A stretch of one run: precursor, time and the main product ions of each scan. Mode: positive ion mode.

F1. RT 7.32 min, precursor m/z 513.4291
1. m/z 293.067: 51
2. m/z 311.121: 68
3. m/z 425.085: 42
4. m/z 435.148: 349
5. m/z 436.143: 89
6. m/z 439.096: 40
7. m/z 453.161: 999
8. m/z 454.148: 276
9. m/z 493.163: 40
10. m/z 495.136: 62

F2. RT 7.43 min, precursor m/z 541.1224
1. m/z 314.928: 263
2. m/z 382.953: 275
3. m/z 384.979: 281
4. m/z 438.020: 378
5. m/z 465.097: 278
6. m/z 466.082: 266
7. m/z 467.113: 999
8. m/z 468.111: 318
9. m/z 522.102: 360
10. m/z 523.155: 308

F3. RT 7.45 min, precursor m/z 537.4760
1. m/z 382.919: 329
2. m/z 465.080: 999
3. m/z 476.163: 157
4. m/z 478.089: 336
5. m/z 499.012: 148
6. m/z 517.095: 257
7. m/z 517.760: 149
8. m/z 518.168: 805
9. m/z 519.229: 448
10. m/z 520.156: 655

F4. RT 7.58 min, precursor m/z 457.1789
1. m/z 208.964: 386
2. m/z 271.037: 188
3. m/z 395.206: 69
4. m/z 419.155: 213
5. m/z 421.141: 65
6. m/z 427.085: 429
7. m/z 428.102: 109
8. m/z 437.136: 999
9. m/z 438.151: 200
10. m/z 439.093: 131

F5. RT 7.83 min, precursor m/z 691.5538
1. m/z 451.170: 93
2. m/z 469.196: 999
3. m/z 470.167: 251
4. m/z 529.254: 276
5. m/z 530.216: 67

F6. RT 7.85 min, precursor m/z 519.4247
1. m/z 419.157: 58
2. m/z 437.039: 59
3. m/z 447.169: 37
4. m/z 465.133: 322
5. m/z 466.100: 173
6. m/z 483.171: 999
7. m/z 484.141: 321
8. m/z 499.196: 39
9. m/z 501.142: 619
10. m/z 502.215: 178

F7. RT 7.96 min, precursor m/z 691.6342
1. m/z 451.100: 248
2. m/z 469.192: 999
3. m/z 470.122: 127
4. m/z 529.314: 264
5. m/z 530.048: 113
6. m/z 572.094: 104
7. m/z 601.343: 93
8. m/z 607.189: 139
9. m/z 673.333: 314
10. m/z 674.194: 110

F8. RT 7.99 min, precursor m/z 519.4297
1. m/z 465.082: 245
2. m/z 470.963: 158
3. m/z 472.052: 107
4. m/z 482.827: 130
5. m/z 483.157: 999
6. m/z 484.113: 245
7. m/z 499.073: 348
8. m/z 500.146: 204
9. m/z 501.224: 516
10. m/z 502.262: 225

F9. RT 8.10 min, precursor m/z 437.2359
1. m/z 199.049: 248
2. m/z 201.090: 253
3. m/z 213.041: 378
4. m/z 293.089: 978
5. m/z 294.097: 231
6. m/z 302.920: 999
7. m/z 303.958: 221
8. m/z 389.169: 447
9. m/z 417.134: 831
10. m/z 418.030: 273

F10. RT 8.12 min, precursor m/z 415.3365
1. m/z 119.064: 999
2. m/z 120.039: 88
3. m/z 127.017: 65
4. m/z 132.994: 128
5. m/z 150.967: 47
6. m/z 246.918: 44
7. m/z 276.977: 104
8. m/z 278.963: 50
9. m/z 294.914: 234
10. m/z 397.008: 106

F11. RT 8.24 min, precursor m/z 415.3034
1. m/z 117.046: 107
2. m/z 119.037: 999
3. m/z 120.074: 99
4. m/z 127.143: 90
5. m/z 133.055: 75
6. m/z 276.881: 105
7. m/z 294.876: 85
8. m/z 369.022: 171
9. m/z 396.943: 155
10. m/z 398.057: 112

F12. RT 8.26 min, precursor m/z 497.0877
1. m/z 309.088: 337
2. m/z 412.868: 328
3. m/z 416.014: 999
4. m/z 418.942: 378
5. m/z 462.554: 336
6. m/z 465.029: 557
7. m/z 477.136: 626
8. m/z 478.145: 708
9. m/z 479.160: 818
10. m/z 480.096: 422

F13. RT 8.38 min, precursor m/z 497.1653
1. m/z 146.022: 268
2. m/z 220.897: 198
3. m/z 337.022: 167
4. m/z 390.928: 309
5. m/z 397.063: 198
6. m/z 415.005: 594
7. m/z 415.961: 999
8. m/z 417.024: 277
9. m/z 450.139: 232
10. m/z 477.238: 293

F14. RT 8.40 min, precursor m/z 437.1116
1. m/z 145.001: 91
2. m/z 169.038: 96
3. m/z 201.014: 106
4. m/z 213.121: 163
5. m/z 239.015: 140
6. m/z 293.093: 217
7. m/z 302.912: 999
8. m/z 303.897: 105
9. m/z 417.096: 345
10. m/z 419.081: 123

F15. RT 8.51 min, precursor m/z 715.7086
1. m/z 244.914: 70
2. m/z 493.239: 74
3. m/z 653.288: 390
4. m/z 654.327: 118
5. m/z 655.354: 999
6. m/z 656.397: 351
7. m/z 657.416: 77
8. m/z 685.412: 48
9. m/z 695.436: 58
10. m/z 697.379: 48

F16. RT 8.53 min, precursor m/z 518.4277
1. m/z 183.982: 999
2. m/z 298.011: 31
3. m/z 423.108: 35
4. m/z 436.117: 35
5. m/z 483.084: 56
6. m/z 498.154: 36
7. m/z 499.016: 49
8. m/z 499.289: 42
9. m/z 500.200: 805
10. m/z 501.230: 197

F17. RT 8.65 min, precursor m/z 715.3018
1. m/z 491.157: 78
2. m/z 533.218: 748
3. m/z 534.208: 129
4. m/z 551.242: 496
5. m/z 552.270: 129
6. m/z 593.261: 80
7. m/z 653.300: 999
8. m/z 654.340: 302
9. m/z 655.297: 119
10. m/z 713.342: 87

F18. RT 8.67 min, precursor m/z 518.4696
1. m/z 183.967: 407
2. m/z 235.834: 39
3. m/z 315.045: 59
4. m/z 419.158: 73
5. m/z 452.894: 48
6. m/z 472.095: 33
7. m/z 498.224: 100
8. m/z 499.101: 90
9. m/z 500.213: 999
10. m/z 501.162: 233

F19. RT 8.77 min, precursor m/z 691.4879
1. m/z 309.046: 89
2. m/z 327.085: 82
3. m/z 433.125: 350
4. m/z 451.130: 461
5. m/z 452.105: 92
6. m/z 469.162: 122
7. m/z 493.195: 262
8. m/z 511.154: 296
9. m/z 529.164: 999
10. m/z 530.184: 231

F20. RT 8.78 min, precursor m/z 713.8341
1. m/z 454.241: 75
2. m/z 468.960: 71
3. m/z 491.190: 69
4. m/z 533.198: 444
5. m/z 551.225: 267
6. m/z 653.350: 999
7. m/z 654.254: 291
8. m/z 694.262: 75
9. m/z 695.268: 111
10. m/z 696.323: 68

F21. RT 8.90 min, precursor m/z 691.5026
1. m/z 433.149: 329
2. m/z 451.098: 467
3. m/z 452.198: 57
4. m/z 469.136: 133
5. m/z 470.136: 62
6. m/z 493.209: 184
7. m/z 511.187: 313
8. m/z 529.170: 999
9. m/z 530.137: 215
10. m/z 673.262: 81

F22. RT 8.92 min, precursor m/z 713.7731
1. m/z 435.124: 152
2. m/z 491.204: 230
3. m/z 533.105: 195
4. m/z 551.161: 223
5. m/z 653.345: 999
6. m/z 654.394: 224
7. m/z 669.325: 245
8. m/z 693.255: 327
9. m/z 694.196: 181
10. m/z 695.408: 178

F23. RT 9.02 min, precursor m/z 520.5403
1. m/z 183.950: 999
2. m/z 184.894: 60
3. m/z 502.185: 987
4. m/z 503.215: 251

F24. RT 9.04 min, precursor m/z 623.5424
1. m/z 368.963: 333
2. m/z 423.020: 999
3. m/z 424.018: 119
4. m/z 477.145: 500
5. m/z 495.135: 456
6. m/z 551.123: 722
7. m/z 552.164: 162
8. m/z 569.137: 910
9. m/z 570.181: 184
10. m/z 578.145: 132

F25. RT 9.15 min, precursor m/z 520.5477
1. m/z 183.997: 350
2. m/z 502.223: 999
3. m/z 503.197: 290

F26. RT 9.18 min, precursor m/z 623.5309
1. m/z 423.052: 207
2. m/z 495.131: 76
3. m/z 551.023: 81
4. m/z 561.053: 77
5. m/z 569.190: 119
6. m/z 576.087: 179
7. m/z 603.396: 101
8. m/z 604.180: 92
9. m/z 606.208: 100
10. m/z 621.381: 999

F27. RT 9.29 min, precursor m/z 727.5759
1. m/z 528.326: 877
2. m/z 529.356: 376
3. m/z 624.058: 356
4. m/z 628.240: 301
5. m/z 644.160: 293
6. m/z 667.402: 999
7. m/z 668.002: 448
8. m/z 668.210: 311
9. m/z 708.247: 352
10. m/z 710.669: 309

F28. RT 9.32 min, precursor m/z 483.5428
1. m/z 215.148: 244
2. m/z 283.803: 162
3. m/z 327.086: 271
4. m/z 419.003: 202
5. m/z 427.054: 182
6. m/z 437.150: 274
7. m/z 448.089: 265
8. m/z 465.149: 398
9. m/z 466.134: 160
10. m/z 467.162: 999

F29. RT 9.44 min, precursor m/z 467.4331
1. m/z 187.040: 826
2. m/z 188.990: 502
3. m/z 201.013: 729
4. m/z 213.011: 634
5. m/z 215.005: 555
6. m/z 307.011: 571
7. m/z 309.044: 806
8. m/z 421.108: 733
9. m/z 431.102: 692
10. m/z 449.125: 999

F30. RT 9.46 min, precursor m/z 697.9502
1. m/z 244.919: 94
2. m/z 477.116: 44
3. m/z 515.051: 33
4. m/z 637.353: 76
5. m/z 638.254: 42
6. m/z 639.322: 999
7. m/z 640.360: 145
8. m/z 678.391: 34
9. m/z 679.374: 70
10. m/z 693.515: 45

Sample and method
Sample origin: Fungi
Mass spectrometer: amaZon X
Preparation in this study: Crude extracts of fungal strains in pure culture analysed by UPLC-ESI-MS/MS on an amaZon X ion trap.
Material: crude extract of pure fungal culture
Method: UPLC-ESI-MS/MS, amaZon X
Setting: root endosphere isolate
Project: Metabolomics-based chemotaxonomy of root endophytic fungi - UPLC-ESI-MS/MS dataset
